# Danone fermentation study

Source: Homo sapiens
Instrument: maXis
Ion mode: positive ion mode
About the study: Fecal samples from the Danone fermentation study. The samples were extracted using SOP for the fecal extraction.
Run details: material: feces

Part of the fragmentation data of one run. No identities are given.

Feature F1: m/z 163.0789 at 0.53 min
81.0699; 9 / 105.0341; 26 / 106.9611; 6 / 112.0119; 10 / 116.9515; 5 / 120.0785; 7 / 127.0766; 11 / 130.0272; 9 / 131.9714; 7 / 140.0319; 14 / 145.0827; 7 / 163.0757; 100

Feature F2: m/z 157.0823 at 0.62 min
87.0455; 10 / 97.0286; 28 / 98.9986; 7 / 99.0400; 8 / 103.0217; 9 / 113.0593; 7 / 115.0775; 10 / 116.0414; 12 / 125.0005; 7 / 127.0685; 7 / 128.9529; 7 / 131.9758; 6 / 139.0038; 7 / 139.0372; 5 / 139.0738; 8 / 142.9821; 6 / 157.0849; 100

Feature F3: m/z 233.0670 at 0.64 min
105.0323; 67 / 116.9826; 47 / 132.1009; 38 / 135.0798; 38 / 141.0627; 34 / 149.0156; 43 / 160.9896; 34 / 162.0284; 33 / 171.0668; 44 / 173.0782; 38 / 174.9836; 32 / 177.0840; 42 / 183.0164; 29 / 192.9807; 33 / 200.0464; 33 / 205.0395; 35 / 207.0586; 51 / 209.0695; 100 / 212.0673; 49 / 215.0249; 43 / 215.0905; 44 / 218.0747; 49

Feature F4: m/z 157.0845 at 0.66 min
78.9964; 6 / 97.0287; 6 / 100.9976; 8 / 115.0754; 6 / 118.0286; 9 / 125.0046; 6 / 139.0746; 6 / 142.0134; 9 / 142.9846; 10 / 157.0837; 100

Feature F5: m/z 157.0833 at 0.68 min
79.0004; 12 / 102.0910; 10 / 111.0817; 9 / 111.9698; 9 / 113.0591; 6 / 114.0262; 11 / 120.0402; 10 / 123.0437; 18 / 125.0028; 5 / 134.0233; 12 / 134.0408; 9 / 135.9128; 5 / 139.0405; 7 / 141.0531; 14 / 141.0922; 11 / 157.0830; 100

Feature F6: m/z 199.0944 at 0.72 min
105.0341; 7 / 111.0781; 7 / 114.9769; 12 / 139.0721; 8 / 149.0309; 9 / 163.0115; 10 / 166.0553; 8 / 174.9884; 14 / 177.9784; 6 / 181.0824; 6 / 188.0259; 8 / 188.0494; 10 / 192.9857; 6 / 199.0962; 100

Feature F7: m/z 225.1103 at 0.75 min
81.0682; 8 / 83.0857; 6 / 105.0367; 6 / 109.1016; 6 / 121.0271; 6 / 147.0448; 6 / 150.9862; 5 / 155.0339; 6 / 157.0574; 7 / 161.0395; 6 / 167.0468; 5 / 183.0514; 9 / 187.0303; 5 / 203.0001; 6 / 205.0546; 9 / 206.0805; 18 / 207.1364; 6 / 209.0730; 5 / 211.2509; 5 / 213.9880; 6 / 214.0521; 8 / 225.1087; 100

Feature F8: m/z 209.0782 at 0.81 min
93.0674; 5 / 95.0482; 5 / 97.0660; 5 / 102.9712; 4 / 105.0345; 5 / 117.9835; 6 / 121.0278; 4 / 140.0790; 3 / 149.0597; 12 / 150.9645; 4 / 151.0152; 7 / 161.0460; 6 / 162.0930; 4 / 178.0360; 4 / 184.9694; 5 / 189.0075; 6 / 191.0669; 4 / 195.0344; 4 / 197.0343; 3 / 199.0133; 3 / 209.0802; 100

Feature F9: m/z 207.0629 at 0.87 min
105.0344; 9 / 106.0337; 4 / 125.0609; 6 / 125.9812; 4 / 136.0813; 5 / 150.0305; 5 / 153.0607; 5 / 153.0930; 5 / 155.0324; 5 / 165.1160; 11 / 166.1029; 9 / 168.0456; 6 / 171.9940; 6 / 176.9853; 4 / 183.0083; 6 / 185.0125; 6 / 187.0365; 4 / 188.0714; 5 / 189.0749; 9 / 195.0466; 6 / 197.0607; 4 / 207.0637; 100

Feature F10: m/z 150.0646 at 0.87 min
105.0339; 66 / 106.0354; 23 / 108.9757; 11 / 116.1338; 15 / 121.0248; 14 / 122.0234; 14 / 122.0628; 12 / 128.0202; 11 / 133.0725; 13 / 137.0357; 15 / 150.0637; 100

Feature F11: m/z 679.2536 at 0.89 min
130.0387; 6 / 221.0850; 3 / 233.0767; 5 / 258.0497; 5 / 321.9890; 4 / 337.0581; 7 / 337.1068; 57 / 338.1047; 10 / 365.1371; 100 / 366.1386; 29 / 367.1464; 8 / 431.0484; 6 / 447.9954; 4 / 469.1273; 4 / 473.1532; 4 / 474.9653; 4 / 502.5574; 4 / 554.7789; 4 / 586.5207; 4 / 590.4705; 4 / 594.5300; 4 / 605.0562; 4

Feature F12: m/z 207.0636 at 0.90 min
105.0332; 6 / 147.0611; 6 / 149.0637; 5 / 150.9788; 8 / 167.0651; 7 / 182.0843; 11 / 183.0448; 11 / 189.0511; 6 / 192.0913; 12 / 207.0597; 100

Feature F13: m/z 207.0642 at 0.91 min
84.9573; 14 / 125.0616; 9 / 146.0611; 6 / 153.9537; 6 / 165.0525; 7 / 166.0957; 9 / 168.0376; 8 / 171.0663; 7 / 182.0486; 8 / 184.0397; 10 / 189.0746; 16 / 195.0747; 8 / 197.0677; 9 / 204.0546; 8 / 207.0625; 100

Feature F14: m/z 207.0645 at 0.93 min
105.0363; 4 / 125.0992; 10 / 133.0284; 8 / 140.0390; 8 / 151.9839; 6 / 155.0407; 6 / 157.0864; 5 / 166.9143; 6 / 171.0675; 4 / 171.0859; 5 / 173.0254; 8 / 174.9834; 7 / 177.9570; 8 / 178.9734; 6 / 185.0363; 8 / 189.0652; 7 / 191.0542; 8 / 197.0108; 8 / 199.0403; 5 / 204.0514; 9 / 207.0650; 100

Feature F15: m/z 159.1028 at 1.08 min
81.0704; 18 / 85.0643; 8 / 95.0871; 5 / 97.0667; 11 / 97.9671; 7 / 112.0860; 6 / 117.9594; 7 / 138.0437; 10 / 141.0536; 7 / 141.0899; 100 / 148.0359; 9 / 149.0504; 5 / 152.9913; 5 / 159.1030; 15

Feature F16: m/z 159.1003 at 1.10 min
79.0569; 5 / 81.0720; 13 / 85.0653; 5 / 97.0645; 34 / 97.9682; 5 / 98.0638; 8 / 99.0831; 7 / 100.0750; 5 / 106.9917; 12 / 114.9693; 5 / 123.0796; 4 / 126.0425; 9 / 126.9737; 7 / 128.9571; 8 / 131.9705; 6 / 139.0510; 4 / 141.0615; 14 / 141.0903; 100 / 143.0958; 5 / 146.9574; 4 / 147.0188; 6 / 159.0998; 8

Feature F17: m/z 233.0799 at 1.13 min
105.0350; 12 / 123.0413; 5 / 133.0913; 4 / 161.0937; 4 / 179.0264; 5 / 189.0458; 4 / 197.0153; 5 / 209.0616; 19 / 215.0244; 4 / 216.0972; 4 / 221.1027; 4 / 233.0787; 100

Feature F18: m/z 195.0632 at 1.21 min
97.1035; 6 / 131.9522; 5 / 133.0512; 6 / 134.9192; 4 / 135.0448; 17 / 136.9322; 10 / 142.9905; 6 / 150.0915; 5 / 152.0761; 7 / 153.0960; 6 / 153.9511; 7 / 154.0589; 6 / 154.9374; 4 / 158.9942; 5 / 163.0379; 6 / 169.0353; 8 / 172.9577; 8 / 173.0104; 7 / 176.0321; 5 / 179.0185; 8 / 195.0613; 100

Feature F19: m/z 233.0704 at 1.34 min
105.0332; 23 / 106.0366; 29 / 127.1115; 33 / 155.0689; 29 / 176.0256; 29 / 179.0026; 27 / 180.0889; 36 / 188.0387; 37 / 188.0685; 23 / 189.0778; 33 / 197.0131; 100 / 209.0658; 70 / 211.7944; 33 / 218.0686; 64 / 222.0617; 27

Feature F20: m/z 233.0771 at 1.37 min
105.0333; 12 / 105.0705; 2 / 106.0339; 3 / 134.0622; 3 / 148.0443; 3 / 163.0058; 3 / 164.9848; 2 / 167.1100; 3 / 178.0767; 4 / 181.0428; 3 / 193.9884; 3 / 197.0188; 3 / 207.0422; 2 / 209.0686; 3 / 210.0668; 3 / 214.9968; 2 / 215.0240; 6 / 220.1161; 3 / 222.0766; 3 / 233.0769; 100

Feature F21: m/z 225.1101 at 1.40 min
95.0496; 9 / 105.0317; 10 / 109.0648; 7 / 118.9190; 10 / 141.9571; 10 / 151.0904; 9 / 155.0496; 7 / 164.0753; 6 / 165.0540; 7 / 200.9771; 9 / 218.9615; 8 / 225.1092; 100

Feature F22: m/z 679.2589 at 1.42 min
163.0772; 4 / 189.0053; 3 / 265.0122; 3 / 328.1381; 4 / 331.0322; 3 / 337.1054; 96 / 338.1080; 25 / 339.0994; 3 / 360.8941; 4 / 363.0089; 3 / 365.1367; 100 / 366.0456; 3 / 366.1405; 34 / 379.0871; 3 / 417.0863; 3 / 484.7508; 4 / 524.6528; 3 / 530.0211; 5 / 533.8459; 3 / 574.1458; 3 / 580.9441; 3 / 660.2147; 5

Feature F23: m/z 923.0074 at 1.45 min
175.9897; 6 / 229.9228; 7 / 245.9394; 4 / 247.9319; 17 / 319.9328; 8 / 321.9289; 19 / 431.9419; 4 / 433.9428; 5 / 449.9569; 5 / 451.9557; 6 / 453.9511; 9 / 531.0450; 4 / 545.9525; 5 / 565.9631; 21 / 566.9624; 9 / 657.9697; 4 / 677.9744; 38 / 678.9551; 7 / 789.9858; 60 / 791.0042; 9 / 808.0306; 5 / 923.0149; 100

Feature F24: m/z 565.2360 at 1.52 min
105.0334; 6 / 165.0839; 6 / 193.0758; 6 / 215.0583; 7 / 223.0953; 9 / 253.1095; 6 / 254.0317; 6 / 257.0405; 6 / 264.0801; 6 / 268.0469; 9 / 322.0762; 8 / 337.0975; 25 / 363.0064; 7 / 365.0583; 13 / 365.1355; 100 / 366.1397; 45 / 386.6729; 7 / 445.0081; 8 / 476.7379; 7 / 497.0963; 6 / 523.0229; 6 / 562.0890; 7

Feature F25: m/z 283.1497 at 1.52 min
97.1015; 10 / 101.0430; 8 / 105.0296; 12 / 121.0646; 9 / 125.0988; 12 / 126.0465; 12 / 143.1052; 11 / 169.0145; 7 / 185.0460; 8 / 194.0547; 7 / 197.0485; 8 / 204.0456; 8 / 215.0593; 14 / 223.0982; 13 / 235.1303; 8 / 257.0685; 16 / 261.0628; 11 / 265.0211; 11 / 270.0393; 10 / 275.1023; 11 / 281.1369; 7 / 283.1533; 100

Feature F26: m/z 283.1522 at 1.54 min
80.9475; 7 / 95.0824; 9 / 105.0325; 25 / 128.0638; 10 / 149.1397; 12 / 163.0751; 11 / 211.0016; 11 / 212.9682; 8 / 215.0226; 6 / 223.0967; 29 / 224.0900; 8 / 225.0458; 9 / 228.9536; 9 / 231.0876; 10 / 244.8813; 7 / 245.9849; 11 / 255.0354; 9 / 257.0697; 7 / 267.1946; 7 / 272.1223; 9 / 275.0850; 12 / 283.1536; 100

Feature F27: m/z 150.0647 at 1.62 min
105.0335; 82 / 106.0411; 19 / 121.1094; 20 / 126.0430; 12 / 132.0067; 17 / 135.0488; 11 / 138.0436; 16 / 138.1151; 13 / 150.0629; 100

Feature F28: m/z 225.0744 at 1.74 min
105.0346; 6 / 113.0620; 4 / 138.0911; 6 / 143.0995; 7 / 147.1211; 5 / 149.0536; 5 / 149.1021; 5 / 181.0262; 6 / 183.0434; 7 / 190.9661; 6 / 191.0776; 9 / 192.0375; 7 / 207.1413; 7 / 208.1031; 4 / 211.0677; 5 / 223.0961; 4 / 225.0745; 100

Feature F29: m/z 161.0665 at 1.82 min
105.0325; 6 / 113.9608; 4 / 135.0506; 7 / 138.0002; 8 / 138.0459; 8 / 143.0719; 13 / 145.0148; 10 / 145.0705; 6 / 147.0525; 16 / 161.0650; 100

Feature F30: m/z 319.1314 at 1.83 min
105.0350; 6 / 129.0192; 5 / 139.0359; 8 / 142.9379; 6 / 149.0610; 27 / 150.0626; 7 / 155.0753; 6 / 161.0641; 8 / 163.0310; 6 / 181.0867; 6 / 191.0170; 6 / 208.0902; 7 / 223.0944; 8 / 225.1036; 6 / 229.9769; 7 / 257.9434; 7 / 265.2357; 8 / 283.1265; 6 / 285.1059; 8 / 303.1407; 6 / 313.9154; 11 / 319.1355; 100

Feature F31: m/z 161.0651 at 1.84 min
105.0332; 11 / 126.0428; 24 / 129.0410; 6 / 133.0559; 7 / 138.0451; 11 / 138.1662; 7 / 139.0536; 23 / 140.0071; 6 / 143.0735; 9 / 145.0165; 6 / 147.0501; 17 / 148.0517; 9 / 151.0663; 9 / 155.9739; 6 / 161.0659; 100

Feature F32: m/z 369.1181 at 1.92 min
91.0012; 5 / 95.0884; 4 / 125.0414; 5 / 127.0384; 5 / 154.1674; 4 / 167.0753; 4 / 170.9901; 4 / 181.0929; 5 / 183.0610; 5 / 201.0757; 4 / 257.1013; 4 / 269.0509; 4 / 285.1035; 5 / 291.0778; 4 / 296.9957; 4 / 297.0711; 7 / 300.8779; 4 / 320.8969; 5 / 325.1954; 4 / 367.1396; 11 / 367.2347; 4 / 369.1143; 100

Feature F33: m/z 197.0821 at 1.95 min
95.0481; 5 / 105.0016; 5 / 108.0638; 6 / 115.9559; 5 / 121.0632; 7 / 123.0450; 4 / 125.0589; 18 / 136.0161; 4 / 138.8582; 6 / 149.0581; 8 / 151.0396; 100 / 151.0744; 17 / 152.0412; 10 / 154.0392; 6 / 163.0084; 5 / 163.0770; 11 / 165.0547; 5 / 166.0590; 8 / 178.0888; 5 / 179.0703; 40 / 181.0860; 23 / 197.0790; 72

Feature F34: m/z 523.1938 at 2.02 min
145.0120; 3 / 155.0624; 3 / 172.0820; 3 / 185.0844; 6 / 209.0750; 12 / 215.9530; 3 / 267.0885; 3 / 319.0699; 4 / 337.1042; 100 / 338.1068; 24 / 339.1265; 7 / 347.1195; 4 / 354.0937; 4 / 381.1283; 4 / 400.1334; 4 / 410.9911; 4 / 415.1484; 3 / 416.1090; 5 / 420.0128; 4 / 421.1480; 4 / 422.0920; 4 / 509.4847; 4

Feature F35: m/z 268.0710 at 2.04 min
81.0696; 59 / 127.0469; 52 / 128.9888; 45 / 137.0622; 48 / 162.9910; 52 / 164.0714; 45 / 165.1221; 50 / 167.0742; 45 / 169.0910; 55 / 170.0780; 59 / 183.0648; 55 / 185.0599; 46 / 185.0843; 91 / 201.0762; 64 / 203.0400; 50 / 215.0229; 63 / 216.0992; 100 / 228.0368; 48 / 233.0575; 55 / 234.9909; 54 / 245.9877; 52 / 268.0704; 57

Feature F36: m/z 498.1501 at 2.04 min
115.0433; 7 / 125.0590; 10 / 133.0457; 8 / 139.0377; 6 / 152.9896; 6 / 153.0573; 21 / 154.0641; 24 / 185.0454; 7 / 185.0810; 100 / 186.0875; 11 / 194.0593; 13 / 209.0823; 10 / 227.0916; 20 / 237.0299; 7 / 259.0677; 11 / 281.1062; 12 / 283.0461; 9 / 299.1134; 16 / 317.0872; 9 / 317.1259; 11 / 347.1291; 14 / 498.1511; 73

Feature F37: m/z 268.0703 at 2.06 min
97.0283; 81 / 99.0474; 53 / 119.0832; 45 / 125.0557; 47 / 131.0847; 42 / 154.0632; 47 / 158.9941; 79 / 162.9683; 43 / 170.0601; 47 / 177.0231; 53 / 177.9868; 51 / 185.0762; 100 / 199.0436; 96 / 199.0939; 62 / 209.1100; 47 / 222.1093; 47 / 252.0380; 60 / 253.1686; 51 / 259.0686; 57 / 260.0110; 55 / 263.0973; 53 / 265.0633; 87

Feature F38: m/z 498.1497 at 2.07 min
153.0556; 21 / 154.0612; 7 / 170.0573; 7 / 185.0511; 8 / 185.0798; 100 / 186.0921; 7 / 194.0624; 6 / 197.0816; 7 / 209.0819; 11 / 227.0908; 18 / 251.0871; 7 / 251.1303; 14 / 259.0611; 6 / 263.0991; 5 / 267.1259; 5 / 281.1052; 10 / 299.1119; 11 / 317.0818; 11 / 317.1257; 9 / 351.1152; 5 / 453.1361; 7 / 498.1499; 62

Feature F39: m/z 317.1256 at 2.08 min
91.0391; 2 / 105.0331; 9 / 133.0473; 2 / 149.0596; 100 / 150.0647; 14 / 167.0715; 4 / 168.0754; 2 / 178.0629; 3 / 179.0335; 4 / 182.0578; 5 / 192.0805; 2 / 194.0579; 5 / 197.0822; 16 / 198.0804; 2 / 209.0813; 11 / 210.0839; 3 / 221.0788; 4 / 223.0645; 2 / 227.0916; 10 / 251.0933; 3 / 263.0865; 6 / 281.1020; 10

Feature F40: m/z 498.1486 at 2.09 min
153.0542; 17 / 155.0709; 10 / 167.0329; 13 / 185.0587; 17 / 185.0805; 100 / 186.0795; 13 / 194.0610; 14 / 195.0642; 9 / 209.0831; 13 / 211.0627; 18 / 227.0921; 25 / 267.1221; 19 / 268.1236; 14 / 281.1320; 21 / 283.1493; 12 / 283.3476; 9 / 293.0237; 9 / 300.0959; 11 / 306.1336; 10 / 337.1086; 11 / 402.1559; 13 / 498.1541; 31

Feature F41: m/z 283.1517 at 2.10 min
85.1001; 6 / 118.0473; 8 / 119.0888; 11 / 125.0396; 6 / 127.0755; 4 / 130.0554; 6 / 143.0915; 6 / 168.9281; 4 / 183.0994; 5 / 183.1413; 5 / 184.8858; 7 / 189.0853; 4 / 203.0020; 5 / 203.1036; 4 / 205.0904; 5 / 207.0622; 6 / 223.1069; 4 / 237.1111; 5 / 271.0885; 5 / 272.0949; 4 / 281.1387; 9 / 283.1505; 100

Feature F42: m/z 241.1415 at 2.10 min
109.0632; 7 / 119.0845; 14 / 123.0776; 7 / 134.9396; 6 / 135.1212; 10 / 139.1178; 9 / 163.0674; 6 / 167.0732; 8 / 177.0926; 10 / 180.0053; 9 / 181.0766; 14 / 191.0209; 7 / 192.0544; 7 / 195.1010; 6 / 206.1259; 5 / 219.0325; 9 / 223.1395; 5 / 229.0914; 7 / 234.0915; 14 / 237.0165; 7 / 239.1258; 14 / 241.1393; 100

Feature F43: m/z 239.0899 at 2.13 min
95.0872; 10 / 105.0331; 9 / 112.0838; 5 / 117.0937; 6 / 123.0757; 7 / 141.0968; 6 / 146.0940; 5 / 151.1113; 6 / 163.0732; 15 / 163.9392; 5 / 165.0937; 5 / 179.0154; 4 / 180.1129; 6 / 181.0859; 5 / 187.1145; 8 / 188.8943; 6 / 194.0816; 8 / 223.1290; 5 / 229.0411; 8 / 233.0509; 8 / 237.1531; 6 / 239.0883; 100

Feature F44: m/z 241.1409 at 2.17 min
92.0552; 8 / 95.0480; 13 / 98.9740; 7 / 121.1014; 7 / 123.0802; 15 / 127.0412; 6 / 133.1025; 8 / 137.0630; 8 / 149.0896; 7 / 149.1335; 7 / 163.0469; 6 / 163.0733; 11 / 172.1029; 7 / 177.0923; 7 / 180.1217; 9 / 193.1207; 7 / 196.1406; 6 / 207.0685; 6 / 213.0802; 6 / 221.0612; 6 / 226.2128; 6 / 241.1444; 100

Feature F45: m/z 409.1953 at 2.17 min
85.0239; 3 / 137.0635; 3 / 161.0619; 3 / 183.1061; 4 / 193.0314; 4 / 213.0364; 3 / 247.1279; 3 / 250.0725; 3 / 251.1264; 3 / 270.9151; 3 / 273.1107; 3 / 279.0578; 3 / 303.0661; 4 / 313.0341; 4 / 340.1691; 3 / 372.1417; 5 / 382.9877; 4 / 389.1958; 3 / 390.6542; 4 / 391.1967; 25 / 407.0220; 4 / 409.1981; 100

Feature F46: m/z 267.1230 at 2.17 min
96.0511; 5 / 122.0581; 7 / 123.0432; 7 / 139.0685; 6 / 153.9920; 7 / 161.0001; 9 / 184.1002; 6 / 185.0992; 8 / 185.9859; 10 / 203.1477; 7 / 207.1532; 10 / 215.1018; 9 / 221.0399; 7 / 226.0504; 7 / 228.0672; 12 / 232.1322; 6 / 245.9791; 6 / 250.1213; 7 / 254.0695; 8 / 256.0278; 7 / 257.0565; 7 / 267.1230; 100

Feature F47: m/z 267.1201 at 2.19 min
109.1018; 5 / 123.0499; 5 / 161.1371; 5 / 165.0616; 7 / 173.0096; 5 / 176.0696; 7 / 189.1272; 10 / 203.1072; 6 / 215.0196; 5 / 217.0741; 10 / 225.0486; 5 / 230.9962; 5 / 232.1041; 7 / 244.0587; 7 / 245.0807; 7 / 249.1131; 6 / 250.9257; 6 / 254.1182; 5 / 260.0834; 5 / 265.0863; 5 / 265.1878; 7 / 267.1210; 100

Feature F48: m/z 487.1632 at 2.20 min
209.0789; 51 / 210.0827; 6 / 269.1511; 2 / 299.1497; 3 / 301.0728; 100 / 302.0756; 12 / 303.0750; 5 / 319.0771; 2 / 330.0831; 2 / 404.0670; 2 / 485.2093; 2

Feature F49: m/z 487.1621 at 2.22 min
173.0757; 4 / 174.1675; 2 / 181.0488; 2 / 189.0341; 2 / 197.0529; 3 / 209.0785; 54 / 210.0805; 8 / 211.0603; 2 / 215.0591; 3 / 241.1442; 4 / 249.1284; 2 / 262.0738; 2 / 282.0692; 2 / 299.1092; 3 / 301.0709; 100 / 302.0770; 19 / 303.0664; 3 / 450.9952; 2 / 485.1637; 3

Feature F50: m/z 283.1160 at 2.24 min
105.0327; 3 / 109.1029; 1 / 131.0034; 1 / 136.0285; 2 / 141.0892; 3 / 158.0283; 2 / 174.0668; 2 / 209.1244; 2 / 211.8561; 1 / 215.0306; 2 / 221.1242; 1 / 239.1045; 1 / 243.1089; 1 / 249.1095; 2 / 259.0258; 2 / 265.1451; 6 / 265.2482; 2 / 266.1229; 2 / 267.1216; 2 / 281.0962; 2 / 281.1354; 10 / 283.1147; 100

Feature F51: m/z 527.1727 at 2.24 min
220.0717; 8 / 221.0757; 6 / 239.1318; 5 / 261.0650; 4 / 267.1161; 9 / 269.1390; 4 / 281.1401; 5 / 283.1156; 21 / 284.1123; 4 / 297.1327; 4 / 325.1490; 4 / 329.0872; 16 / 337.1067; 11 / 338.1034; 5 / 357.0859; 4 / 389.1694; 4 / 421.1032; 4 / 429.1339; 4 / 445.6970; 5 / 465.1748; 5 / 489.1955; 4 / 527.1724; 100

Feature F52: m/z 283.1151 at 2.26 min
97.0627; 2 / 117.0644; 1 / 119.0888; 1 / 153.0949; 1 / 165.0896; 1 / 168.0716; 1 / 189.0897; 2 / 197.0180; 2 / 199.1458; 1 / 205.0793; 2 / 208.0681; 1 / 209.0784; 2 / 223.0511; 1 / 249.1147; 1 / 251.0569; 2 / 259.0282; 2 / 265.1402; 10 / 265.2504; 2 / 273.0345; 2 / 275.0995; 2 / 281.1370; 3 / 283.1154; 100

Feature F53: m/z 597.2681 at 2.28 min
149.0623; 6 / 151.0124; 8 / 277.1045; 7 / 279.1192; 5 / 281.1335; 27 / 282.1368; 5 / 283.1130; 34 / 283.1521; 100 / 284.1044; 5 / 284.1491; 19 / 285.1495; 5 / 297.1212; 5 / 337.1070; 54 / 338.1114; 7 / 339.1406; 7 / 353.1165; 6 / 360.0407; 5 / 365.1351; 14 / 411.1279; 6 / 433.1603; 6 / 442.0221; 5 / 457.7381; 5

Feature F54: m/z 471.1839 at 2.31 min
112.0130; 5 / 113.0538; 6 / 163.0796; 5 / 167.0705; 8 / 172.0982; 6 / 182.0555; 5 / 185.0851; 5 / 197.0132; 7 / 210.0871; 10 / 233.0782; 7 / 234.0841; 9 / 259.0587; 6 / 268.1268; 6 / 277.1028; 5 / 283.1497; 7 / 304.0928; 5 / 309.1284; 6 / 337.1079; 7 / 379.1945; 7 / 425.0489; 5 / 444.3218; 5 / 471.1811; 100

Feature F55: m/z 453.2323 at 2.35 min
123.0447; 8 / 123.0825; 7 / 137.0631; 16 / 140.0437; 9 / 149.0592; 7 / 208.0376; 11 / 225.1100; 8 / 234.9811; 7 / 264.9788; 8 / 267.1566; 11 / 283.1582; 14 / 285.9506; 9 / 292.0620; 9 / 352.1385; 9 / 353.1447; 9 / 355.1362; 11 / 394.3924; 10 / 417.6620; 7 / 435.2173; 21 / 444.9959; 7 / 451.2165; 35 / 453.2312; 100

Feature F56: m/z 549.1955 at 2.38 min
183.0239; 6 / 233.0862; 9 / 240.7291; 6 / 263.0961; 6 / 265.1436; 7 / 267.0600; 7 / 283.1649; 7 / 307.1117; 8 / 323.1460; 17 / 324.1471; 11 / 325.1189; 7 / 325.1960; 6 / 337.1041; 100 / 338.1128; 10 / 353.0158; 5 / 365.1600; 6 / 387.1469; 11 / 391.1709; 6 / 419.1529; 6 / 461.1364; 7 / 515.2078; 6 / 549.1950; 64

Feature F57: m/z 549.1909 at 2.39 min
181.0501; 7 / 217.0940; 8 / 233.0849; 14 / 237.0954; 8 / 262.1162; 6 / 265.0947; 9 / 267.0703; 6 / 281.1375; 6 / 283.1515; 19 / 307.1120; 17 / 309.0555; 10 / 323.1478; 9 / 337.1040; 100 / 338.1078; 11 / 339.1198; 11 / 345.1512; 8 / 366.1319; 7 / 413.1261; 6 / 426.8517; 7 / 427.9721; 8 / 441.6507; 8 / 549.1920; 11

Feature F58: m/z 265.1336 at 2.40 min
83.0816; 43 / 91.0533; 38 / 99.0495; 100 / 105.0328; 56 / 121.1011; 51 / 125.0603; 49 / 160.0507; 37 / 161.0892; 84 / 163.0397; 51 / 164.1154; 56 / 182.1237; 52 / 195.0347; 37 / 197.1479; 48 / 203.0022; 37 / 224.0934; 60 / 228.0766; 46 / 229.1351; 54 / 231.1028; 35 / 238.2466; 59 / 247.0817; 43 / 249.1069; 81 / 250.1037; 38

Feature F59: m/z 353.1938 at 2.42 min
81.0330; 8 / 149.0096; 9 / 149.0600; 7 / 151.1168; 8 / 185.0820; 8 / 187.0311; 6 / 217.1142; 8 / 241.0675; 6 / 256.1123; 7 / 266.0854; 9 / 277.0499; 7 / 279.7681; 7 / 284.0908; 8 / 294.1210; 7 / 299.1167; 7 / 319.1497; 8 / 321.1467; 9 / 333.1429; 11 / 337.1674; 9 / 341.7505; 7 / 351.1805; 8 / 353.1966; 100

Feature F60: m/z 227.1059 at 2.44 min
98.0107; 6 / 105.0335; 13 / 126.1007; 5 / 136.9292; 6 / 139.0345; 8 / 139.0588; 13 / 149.0414; 6 / 157.0460; 7 / 161.0654; 7 / 163.1116; 6 / 181.9478; 5 / 189.1288; 5 / 193.0821; 8 / 194.0821; 9 / 195.0401; 6 / 204.1024; 8 / 205.0912; 11 / 209.1131; 6 / 214.9891; 8 / 216.0688; 8 / 225.1570; 5 / 227.1051; 100

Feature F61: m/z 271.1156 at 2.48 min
97.0616; 3 / 105.0394; 3 / 117.9804; 2 / 121.0581; 2 / 156.0292; 2 / 175.0972; 3 / 177.0954; 2 / 181.0631; 2 / 205.0694; 2 / 211.0070; 3 / 217.0460; 2 / 225.1543; 2 / 229.0177; 4 / 235.1374; 2 / 246.2005; 2 / 247.0246; 15 / 248.0268; 4 / 249.0191; 3 / 253.1119; 2 / 265.0358; 5 / 267.0437; 3 / 271.1140; 100

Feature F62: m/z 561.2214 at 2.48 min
195.0353; 5 / 213.0434; 17 / 231.0535; 37 / 232.0572; 3 / 249.0641; 40 / 250.0681; 4 / 305.0929; 2 / 385.0617; 2 / 385.1630; 2 / 387.1328; 100 / 388.1346; 20 / 389.1392; 4 / 405.1408; 6

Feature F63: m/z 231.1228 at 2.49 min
83.0830; 11 / 93.0219; 11 / 99.0259; 8 / 105.0328; 18 / 111.0793; 23 / 125.0813; 9 / 137.1230; 9 / 139.0079; 15 / 139.1107; 11 / 152.0785; 9 / 153.0249; 9 / 157.0872; 11 / 175.0941; 38 / 177.0103; 10 / 184.1030; 11 / 212.0881; 10 / 213.0290; 10 / 213.0538; 19 / 213.1085; 19 / 215.0258; 13 / 218.0708; 11 / 231.1250; 100
